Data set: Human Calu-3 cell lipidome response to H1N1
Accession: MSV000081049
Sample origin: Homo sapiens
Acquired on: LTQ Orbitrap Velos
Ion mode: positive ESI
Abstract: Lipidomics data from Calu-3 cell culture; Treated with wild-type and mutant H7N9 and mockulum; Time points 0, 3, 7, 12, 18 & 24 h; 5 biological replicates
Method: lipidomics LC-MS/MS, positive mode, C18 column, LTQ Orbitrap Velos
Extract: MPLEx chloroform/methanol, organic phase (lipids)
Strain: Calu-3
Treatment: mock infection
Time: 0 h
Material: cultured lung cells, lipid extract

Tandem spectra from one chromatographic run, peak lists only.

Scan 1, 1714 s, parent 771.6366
184.0448 16
185.1016 14
527.3297 9
564.6652 13
609.4587 13
622.4457 8
659.3838 9
711.5978 46
712.7415 100
721.3755 11
726.6185 13
738.5651 16
753.7312 26
754.4999 33

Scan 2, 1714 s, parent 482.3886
104.1057 100
124.9982 10
128.9520 4
133.0844 4
168.0043 6
184.0706 33
341.3009 13
421.2030 3

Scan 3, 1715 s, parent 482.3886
104.0876 10
283.2044 6
329.2450 3
341.2508 23
397.1127 4
421.3189 5
422.2979 8
424.3371 8
436.2726 3
446.2720 5
464.3242 100
465.4655 56
473.8757 15

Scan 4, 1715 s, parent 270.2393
95.0844 5
97.0999 3
109.0997 5
158.1517 9
175.1455 18
179.0323 5
181.0307 5
193.1556 14
211.1660 8
211.9097 7
228.1926 10
229.9202 100
239.9155 27
270.2384 29

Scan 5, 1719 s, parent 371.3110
129.0324 11
146.9783 8
194.9671 6
241.1187 11
259.1296 40
283.0372 13
294.9807 4
311.1552 4
328.9825 21
353.2781 100
354.2725 5
355.0621 22

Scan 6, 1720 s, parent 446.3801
215.1065 17
223.0588 14
258.9784 19
279.0915 20
335.1125 26
386.2274 13
387.2285 28
388.1982 20
391.0876 81
411.1621 13
414.3388 15
428.2905 100
429.3476 95
430.1901 49

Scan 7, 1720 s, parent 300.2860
117.9909 18
130.1192 19
139.1211 23
142.0288 18
205.8212 22
227.9215 26
229.9198 100
239.9157 30
240.9384 64
249.7763 23
254.1943 23
274.9645 44
276.9619 41
282.2742 28

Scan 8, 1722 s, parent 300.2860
254.2462 4
264.3337 5
282.1864 27
283.2506 100

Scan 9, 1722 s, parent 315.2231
91.0528 7
117.0682 31
120.9807 2
138.9910 4
187.0720 4
187.1089 30
199.1103 3
212.9032 5
227.1397 3
230.9142 1
257.8833 3
269.1852 5
274.9645 15
315.2224 100

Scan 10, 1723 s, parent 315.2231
117.0427 90
185.1781 13
187.2139 100
195.1194 11
212.1323 12
213.2000 31
230.0591 13
233.0747 15
241.1800 50
255.3024 16
257.1008 12
269.2162 33
297.2494 99
298.1725 47

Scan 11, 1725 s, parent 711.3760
146.9801 4
181.0235 5
184.0706 43
219.1711 6
369.1772 100
447.1630 30
621.2996 5
653.3285 7

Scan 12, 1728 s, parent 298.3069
168.0371 8
205.1392 5
211.2247 8
212.1541 10
220.0897 29
225.2735 5
240.1832 8
242.0705 10
244.9538 7
253.0220 6
262.3147 10
266.2241 100
280.1638 56
281.1983 45

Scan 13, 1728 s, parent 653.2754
329.0926 10
369.1777 28
385.1546 4
409.0580 7
447.1630 9
541.1497 36
597.2113 100
653.2717 72

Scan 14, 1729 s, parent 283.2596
95.0842 20
97.0999 14
109.0997 19
121.0993 12
123.1152 11
133.0839 12
135.1149 10
149.1303 12
191.0210 22
247.2388 11
248.2416 16
265.2475 8
266.2520 10
283.2592 100

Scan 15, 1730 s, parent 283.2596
133.0067 6
135.0461 3
156.9614 4
177.1389 5
185.0921 3
199.2448 7
222.9953 7
227.1754 5
237.2104 6
239.2560 6
247.3113 31
248.2825 10
265.2980 100
266.2734 23

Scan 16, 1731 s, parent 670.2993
369.1422 3
558.2729 5
610.3347 4
613.4363 20
614.2451 52
652.1618 7
653.3605 100

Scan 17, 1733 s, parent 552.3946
184.0094 100
493.7794 3
495.0041 4
507.4982 5
508.5199 4
534.2531 16
535.3577 17
543.2823 5

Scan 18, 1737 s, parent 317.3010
75.0573 17
93.0012 79
107.1282 9
201.2060 5
203.1432 3
225.2231 14
257.1144 7
261.2126 3
267.1693 4
271.2346 6
285.2129 7
289.0530 5
299.2731 100
300.2233 4

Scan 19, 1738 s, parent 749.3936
184.0080 100
185.0079 15
563.5217 19
564.5874 69
653.3126 60
664.3118 10
686.4327 13
689.3466 16
691.6328 9
698.4230 22
705.1335 9
730.8567 16
731.6396 23
732.6406 13

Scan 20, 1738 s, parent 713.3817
135.0782 9
149.0945 6
184.0707 7
191.1398 100
321.1789 5
323.1988 9
369.1763 19
370.1808 23
371.1827 21
449.1688 5
510.3078 4
626.1922 4
633.3586 4
637.6582 4

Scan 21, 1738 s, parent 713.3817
321.1828 5
369.2185 3
370.2656 9
371.2338 7
377.2961 8
422.3563 3
463.3802 4
599.4552 5
640.4482 9
653.4651 12
654.3931 17
655.3677 100
695.3942 7
696.4427 57

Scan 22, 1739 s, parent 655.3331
117.0680 5
181.0232 5
329.0928 5
330.0957 7
331.0875 9
369.1765 9
370.1807 9
371.1836 7
410.0601 8
411.0555 12
542.1526 17
543.1471 60
598.2122 14
599.2104 100

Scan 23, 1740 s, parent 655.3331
369.1741 9
370.1743 17
371.1503 17
448.2607 5
449.2382 4
543.1670 10
598.2874 15
599.2465 100
638.0065 4

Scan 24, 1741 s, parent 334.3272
95.0844 16
100.0350 4
106.8766 3
109.0995 10
123.1153 13
137.1303 10
151.1454 5
161.0341 11
189.1581 5
226.2157 6
230.7826 4
263.9572 4
299.2694 12
317.2793 100

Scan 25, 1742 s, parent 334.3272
149.1790 7
196.1845 6
198.0844 10
201.1043 6
205.0162 6
212.1977 11
224.1576 4
248.8636 7
264.1274 7
278.1884 5
299.2828 20
316.1203 21
317.2686 100
317.9956 5

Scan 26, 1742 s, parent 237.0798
116.9664 80
134.9767 10
195.0331 100
237.0799 7

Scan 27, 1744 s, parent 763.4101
107.9184 4
111.0901 99
116.0653 5
133.1296 5
184.0703 100
185.0737 23
186.0738 9
218.1929 4
316.2935 5
469.1018 5
583.5980 4
665.4500 8
675.3087 46
678.5506 11

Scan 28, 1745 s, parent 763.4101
184.1396 18
447.2867 11
577.6909 10
578.5728 100
653.3770 16
665.3647 10
675.4426 7
678.5435 24
679.2607 8
703.3804 12
731.7310 9
736.4175 8
745.5553 19
746.5015 8

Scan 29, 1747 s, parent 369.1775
147.0811 14
180.9933 54
181.9429 3
281.1081 100
287.3100 4
295.1374 8
310.9239 5
313.1990 13
324.2310 4
327.1584 29
333.2094 6
341.3017 3
351.2977 44
352.3842 10

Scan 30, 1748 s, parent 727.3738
184.0494 5
547.3990 6
628.6579 6
629.6524 5
642.3170 12
653.2596 9
654.3964 20
667.3489 15
668.5625 12
669.4465 100
691.3054 6
708.9854 9
709.7155 19
710.7000 9

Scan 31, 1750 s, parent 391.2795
113.1530 25
148.9894 78
166.9434 15
261.0791 22
279.1008 100
373.3780 7

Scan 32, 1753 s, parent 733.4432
184.0531 87
185.0427 8
573.4391 8
648.4252 8
673.4034 13
675.5013 12
689.0640 11
690.5707 8
698.6349 46
701.0853 12
715.3713 33
716.4753 100
724.0944 8
724.7009 11

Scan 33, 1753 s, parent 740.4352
135.0786 7
149.0938 4
184.0705 47
191.1401 26
192.1438 12
213.1216 78
214.1252 36
219.1718 6
304.0862 21
369.1776 8
522.2519 8
548.2642 42
549.2679 100
550.2697 20

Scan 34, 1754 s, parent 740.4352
183.9893 7
369.2025 11
522.3358 18
548.2648 35
549.3109 59
550.3789 26
653.3141 100
655.2654 9
677.2963 6
681.5535 20
682.4799 6
721.3499 7
722.4834 15
723.4331 30

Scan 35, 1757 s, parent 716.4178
103.0372 5
133.0844 7
135.0786 8
149.0953 5
151.0730 22
184.0704 100
191.1399 67
192.1441 7
207.1342 22
509.0842 13
510.0852 15
511.0802 34
529.0936 11
716.4233 5

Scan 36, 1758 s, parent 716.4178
191.0725 9
207.0509 49
285.1469 10
410.1367 100
508.3225 11
510.1048 10
511.1668 9
547.7013 10
548.3197 32
604.4128 22
657.4575 10
660.4020 50
698.5582 14
699.6158 31

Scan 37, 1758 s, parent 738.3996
184.0706 21
185.0741 1
191.1401 2
213.1216 14
530.2537 1
532.2684 1
548.2643 22
738.3985 100

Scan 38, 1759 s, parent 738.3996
184.0202 11
213.1131 4
495.0550 3
530.3752 5
532.4081 3
548.2670 100
549.3401 15
695.4191 4
720.1777 9

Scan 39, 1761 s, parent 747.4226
183.9620 100
185.0482 7
547.3533 5
674.3165 13
687.5178 6
728.8152 4
729.5847 10
730.4379 19

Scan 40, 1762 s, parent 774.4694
184.0598 100
280.1328 11
591.9349 12
608.8371 15
676.6970 11
689.5104 27
690.2848 11
714.2245 17
715.5135 22
716.2463 16
731.9773 24
742.6930 11
756.4294 14
765.0586 17

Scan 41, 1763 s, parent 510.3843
104.0640 8
369.3151 100
414.2718 5
425.0985 9
425.8966 6
433.3831 5
449.2758 21
450.1499 14
451.0139 8
452.1114 13
465.4375 5
475.4547 8
492.3526 62
493.3825 52

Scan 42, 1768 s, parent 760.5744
184.0107 100
504.2611 4
505.1786 6
547.4944 6
575.6266 6
701.5013 5
742.5875 8
743.5238 12

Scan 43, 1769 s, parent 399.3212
193.1461 7
199.0653 11
205.1151 9
219.1272 10
245.1155 7
255.1593 29
273.1497 13
287.2094 13
299.0927 100
301.2056 9
353.2996 93
355.3345 10
363.2747 7
381.2744 79

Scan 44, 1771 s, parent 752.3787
102.1264 9
135.0784 4
184.0705 41
191.1400 11
213.1216 26
506.1815 10
532.1967 38
562.2432 49
563.2463 12
696.3143 4
720.3873 5
722.3303 100
752.3760 24

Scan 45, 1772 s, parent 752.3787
183.9902 5
562.2378 29
563.3940 5
654.5975 4
667.2426 5
696.4135 15
709.4376 5
720.4489 20
722.3319 100
724.5159 5
733.6024 5
734.4536 11
735.4966 12
737.3577 43

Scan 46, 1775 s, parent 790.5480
184.0490 16
503.4225 7
591.4544 9
605.6345 100
607.5488 9
692.5282 5
718.7775 6
731.5275 79
747.9196 7
754.6420 10
772.5515 37
773.6074 10
782.0304 6
790.5543 44

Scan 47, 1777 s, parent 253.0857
121.0767 3
153.1564 3
169.0849 8
177.0387 8
193.0552 31
194.1789 4
195.0200 100
197.1260 4
207.2348 9
209.1528 4
211.0193 60
217.2448 7
235.1436 76
236.2279 5

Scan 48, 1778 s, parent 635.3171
159.0783 5
163.1094 38
215.1398 16
219.1711 65
223.0485 10
241.1913 11
271.2017 29
279.1106 24
335.1725 19
361.0913 23
467.1312 52
523.1932 100
579.2548 53
635.3145 18

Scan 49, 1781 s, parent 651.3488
165.0287 17
184.0706 26
185.0749 3
219.1718 5
241.0589 6
243.1115 4
297.1203 11
353.1823 100
539.2231 20
595.2861 100
634.3034 3
651.3480 86

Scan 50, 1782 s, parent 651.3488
353.1401 7
539.3071 8
595.3295 100
633.2537 7
634.4195 18

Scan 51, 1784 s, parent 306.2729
163.9201 13
164.9804 12
179.0422 12
186.0811 18
204.2616 13
234.0848 15
245.9651 54
262.1136 28
263.2133 9
264.3243 51
265.0916 54
288.2507 100
289.1513 45
291.2443 11

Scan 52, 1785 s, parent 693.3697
184.0824 77
578.7585 18
608.0659 16
632.0742 10
633.4033 100
634.2284 11
635.5474 12
649.2795 19
650.1664 11
657.3856 27
658.6309 17
675.4184 56
676.5503 33
684.7166 26

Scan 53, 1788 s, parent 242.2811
108.1271 9
158.1508 10
164.1802 12
182.0380 25
196.2183 13
200.0791 29
201.0229 15
206.2539 10
207.0883 8
210.2326 10
214.1973 13
224.1490 100
225.1800 93
225.8399 14

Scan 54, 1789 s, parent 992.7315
97.1000 6
117.0893 16
131.0686 6
133.0840 100
177.1094 22
262.7625 3
290.7849 3
435.2025 3
935.3201 3
940.2538 3

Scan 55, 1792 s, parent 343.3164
93.0925 50
97.0657 78
111.1290 100
119.0429 35
125.1146 82
139.1420 97
153.1457 61
167.0956 58
181.1391 60
231.1483 67
240.2147 48
251.2371 91
269.2599 42
325.2037 97

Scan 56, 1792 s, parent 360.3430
91.0530 77
119.0839 100
240.2653 17
242.2427 7
268.2961 51
269.9617 15
271.9614 7
281.9496 6
305.0919 4
318.8539 8
319.8526 7
320.8500 89
330.8459 17

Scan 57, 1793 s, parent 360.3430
119.0784 5
342.3535 13
343.3282 100

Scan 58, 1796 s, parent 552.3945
184.0462 29
467.0984 5
492.0522 4
494.5002 5
507.3888 7
534.4033 100
535.3436 18

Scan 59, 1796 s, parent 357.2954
115.0374 47
227.9221 14
267.9636 30
285.0031 3
287.0027 7
316.8538 100
317.8582 5
326.8488 24
339.2605 4
340.3535 4

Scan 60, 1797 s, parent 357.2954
113.0964 9
115.0229 26
133.0303 22
227.1530 14
245.1356 100
247.1517 6
265.3322 6
297.2864 4
311.2122 6
315.1686 4
327.6770 3
339.2526 24
340.2351 15
348.8963 12

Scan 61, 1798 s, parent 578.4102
104.1057 43
184.0706 100
560.3986 8
578.4095 17

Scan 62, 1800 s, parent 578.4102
184.0018 18
560.4606 100
561.4314 15

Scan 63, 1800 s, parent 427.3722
101.0584 50
111.0426 100
129.0529 59
147.0623 6
269.2072 8
363.2814 6
367.2837 9
385.2880 4

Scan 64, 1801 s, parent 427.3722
110.9852 5
128.9984 13
141.1281 3
269.1189 100
287.1579 32
367.3136 8
409.1553 6
410.1486 4

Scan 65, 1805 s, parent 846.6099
564.2516 9
639.6381 8
661.6379 100
723.6387 5
761.2841 21
784.4716 5
786.4436 4
787.5862 11
790.4427 5
810.6399 6
814.3826 5
828.1971 5
828.8159 12
829.9575 10

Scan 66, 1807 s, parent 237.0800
116.9664 79
134.9767 10
195.0332 100
237.0801 7

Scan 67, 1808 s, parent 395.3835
95.0842 43
97.0999 56
109.0997 100
111.1152 61
123.1151 71
125.1306 22
127.1099 14
137.1305 46
149.1301 21
151.1458 58
165.1614 20
191.1764 23
193.1919 12
233.2227 11

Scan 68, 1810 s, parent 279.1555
95.0843 18
109.0999 15
121.0993 24
135.1148 13
137.0932 9
149.0212 100
149.1314 9
261.2171 16
261.2553 12

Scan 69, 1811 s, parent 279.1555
149.0527 10
162.9825 4
199.1933 4
205.0213 100
205.9698 5
219.0867 9
221.0698 6
223.1848 4
233.2803 10
243.2075 3
261.2533 42
262.2902 5

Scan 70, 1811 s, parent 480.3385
155.0081 5
308.3268 100
326.3371 42
339.2845 3
406.3021 12
462.3274 19
480.3377 25

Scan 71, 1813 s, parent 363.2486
96.0421 6
123.1133 7
128.0544 6
133.0837 9
149.0211 100
150.9999 7
251.0447 8
264.9959 7
271.9585 7
274.2681 5
313.2849 8
322.8476 32

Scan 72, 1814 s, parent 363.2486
148.9985 21
195.2005 4
247.0633 100
265.0991 17
303.0355 6
307.2395 6
345.3458 20
346.3190 4

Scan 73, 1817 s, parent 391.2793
71.0694 8
113.0417 29
148.9209 94
166.9877 18
251.0606 5
261.0150 30
279.0750 100
373.2744 5

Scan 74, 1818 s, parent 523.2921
117.0154 9
193.0516 8
221.1069 10
309.1455 8
325.1595 40
401.1743 100
505.2153 10

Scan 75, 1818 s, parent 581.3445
104.1052 7
147.1147 6
184.0705 12
185.0723 4
239.0434 6
337.0188 32
393.0803 46
469.1104 21
525.1721 100
526.1934 3

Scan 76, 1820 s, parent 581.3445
415.3425 6
426.1907 5
496.2326 7
497.1322 9
520.2129 5
521.2982 7
523.3120 11
525.2532 100
526.3096 40
539.1724 7
562.4774 22
563.3933 40
564.3268 15
565.1704 9

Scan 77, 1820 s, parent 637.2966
147.1146 13
184.0709 7
239.0433 8
295.1051 5
337.0186 59
393.0806 70
469.1106 22
525.1717 89
581.2338 100
637.2931 9

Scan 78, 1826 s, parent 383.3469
109.0331 100
127.0075 57
253.2363 3
323.1236 11
325.2439 3
347.3595 3
365.3478 88
366.2802 5

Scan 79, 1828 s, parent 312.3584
253.8867 1
256.2597 1
312.3583 100

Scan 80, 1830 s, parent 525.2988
91.0530 12
92.0563 4
104.1056 21
105.1088 3
117.0682 100
118.0716 59
119.0747 7
184.0701 15
185.0748 4
239.0431 6
337.0198 5
413.0482 3
469.1107 25
507.3631 3

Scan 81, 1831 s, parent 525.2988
117.0006 10
118.0333 8
194.0876 8
222.1322 9
325.1604 11
326.1661 34
327.1517 23
401.2758 13
402.2175 66
403.2119 100
465.3201 7
469.1743 8
507.2315 23
508.3540 9

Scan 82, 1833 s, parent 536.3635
104.1057 7
149.0427 19
167.0533 3
221.0807 4
223.0603 4
281.0471 30
299.0573 37
321.3110 4
341.0139 3
344.9716 6
359.0232 5
364.3524 6
395.3462 100
415.0308 23

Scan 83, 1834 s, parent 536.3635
281.0207 6
395.3363 46
503.0891 11
518.4171 100
519.1711 27

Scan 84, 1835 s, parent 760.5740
184.0113 100
281.0783 5
283.0247 4
431.1805 6
504.3900 4
575.6626 10
674.9506 5
675.9818 5
700.8459 8
701.5752 10
717.0460 5
725.6981 4
742.5372 15
743.4730 11

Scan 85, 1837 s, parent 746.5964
183.9592 100
547.3356 8
555.1373 4
561.7009 6
605.5745 22
648.5753 4
659.3236 4
686.3755 6
687.2949 6
688.0583 5
690.3995 7
701.6293 4
728.5146 15
729.5435 19

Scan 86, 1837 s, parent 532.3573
104.1059 9
120.9642 8
145.9958 4
176.9902 5
191.1392 3
194.9998 12
218.8223 3
347.9146 4
369.3312 36
409.3231 6
471.2758 17
473.2916 16
489.2879 100
532.3603 4

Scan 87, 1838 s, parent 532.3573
448.0621 5
471.2629 100
472.6551 6
473.4098 24
474.4985 12
487.2699 8
488.1515 6
489.3260 77
496.1893 8
500.3204 7
513.2232 5
514.3232 31
515.4247 59
523.8257 9

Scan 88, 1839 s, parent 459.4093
239.1751 7
321.2952 9
338.2113 8
339.3273 10
374.2965 8
381.3664 9
399.2983 23
400.3945 10
401.3493 11
403.3309 100
415.0414 12
441.3837 31
442.4912 24
450.8540 18

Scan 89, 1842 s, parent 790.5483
184.0521 5
496.5388 3
591.4373 7
605.5529 100
705.2355 8
731.5858 12
745.9700 4
772.6805 13
773.6708 4
790.5510 18

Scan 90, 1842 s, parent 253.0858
95.0845 14
108.9250 69
109.0996 12
116.9665 54
126.9351 11
132.9612 25
150.9535 13
168.9815 100
192.9994 17
195.0331 37
196.1665 9
211.0273 10
229.9204 52
239.9160 13

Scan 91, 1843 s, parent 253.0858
59.0771 24
137.0372 6
157.1419 4
169.0425 6
177.0103 8
193.0868 41
195.0135 100
197.1563 11
207.2656 18
209.0811 6
210.9792 100
217.2559 20
225.1964 4
235.1765 90
